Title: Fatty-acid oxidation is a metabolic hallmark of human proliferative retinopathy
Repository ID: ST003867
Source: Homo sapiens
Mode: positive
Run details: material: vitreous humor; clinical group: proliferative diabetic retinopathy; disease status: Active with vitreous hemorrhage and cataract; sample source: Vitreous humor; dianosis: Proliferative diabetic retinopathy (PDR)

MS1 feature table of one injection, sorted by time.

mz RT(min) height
112.050 4.91 2.4e5
140.034 4.91 2.4e5
272.090 4.91 1.2e5
143.107 4.91 1.1e5
142.086 4.92 6.1e5
122.024 4.92 2.6e5
189.087 4.92 2.3e5
331.063 4.92 2.3e5
269.088 4.92 1.9e5
347.095 4.92 1.8e5
230.102 4.92 1.5e5
105.070 4.92 1.2e5
259.104 4.93 6.2e5
244.093 4.93 2.9e5
215.016 4.93 1.8e5
215.110 4.93 4.9e5
127.061 4.93 2.4e5
278.178 4.93 2.2e5
221.064 4.93 2.2e5
307.026 4.93 1.5e5
233.120 4.93 1.4e5
214.098 4.93 1.2e5
140.107 4.94 1.5e6
291.070 4.94 7.5e5
277.089 4.94 7.2e5
261.095 4.94 5.1e5
293.074 4.95 1.3e6
233.063 4.95 7.3e5
266.075 4.95 2.0e5
77.039 4.95 1.6e5
159.030 4.96 4.5e5
145.985 4.96 1.4e5
121.966 4.96 1.4e5
172.956 4.97 1.5e6
131.930 4.97 4.9e5
154.990 4.97 4.7e5
174.953 4.97 4.5e5
89.507 4.97 2.6e5
213.983 4.97 2.3e5
111.020 4.97 2.2e5
109.022 4.97 1.9e5
100.039 4.97 1.3e5
255.103 4.98 1.2e5
123.092 4.99 7.1e5
139.050 4.99 6.3e5
281.086 4.99 2.1e5
187.058 4.99 1.5e5
301.118 4.99 1.4e5
185.092 5.00 7.7e5
449.149 5.00 3.1e5
175.058 5.00 1.8e5
466.175 5.00 1.7e5
247.079 5.00 1.2e5
137.027 5.00 4.2e5
364.121 5.00 2.8e5
98.512 5.01 1.5e6
119.016 5.01 3.1e5
131.930 5.03 7.0e5
184.986 5.03 4.9e5
89.507 5.03 4.6e5
111.020 5.03 4.0e5
109.022 5.03 3.4e5
97.514 5.03 2.2e5
318.887 5.03 2.0e5
287.889 5.03 1.9e5
112.018 5.03 1.2e5
213.123 5.04 4.5e5
128.107 5.05 2.6e5
192.105 5.05 1.4e5
159.030 5.06 4.6e5
136.062 5.07 3.7e5
369.152 5.07 2.8e5
135.117 5.07 2.2e5
301.139 5.07 1.7e5
77.039 5.07 1.3e5
111.020 5.08 3.4e5
214.084 5.08 2.4e5
103.956 5.08 1.9e5
217.107 5.09 7.9e5
89.507 5.09 4.2e5
97.969 5.09 2.6e5
173.081 5.09 1.2e5
136.039 5.10 1.8e6
175.048 5.10 9.4e5
177.066 5.10 2.5e5
311.149 5.10 1.2e5
154.990 5.11 1.5e6
131.930 5.11 1.0e6
159.969 5.11 7.8e5
111.020 5.12 9.3e5
89.507 5.12 9.2e5
180.990 5.12 6.8e5
110.522 5.12 6.4e5
213.983 5.12 5.2e5
139.988 5.12 4.6e5
97.969 5.12 4.6e5
109.022 5.12 4.4e5
318.887 5.12 4.4e5
99.014 5.12 4.4e5
112.018 5.12 4.0e5
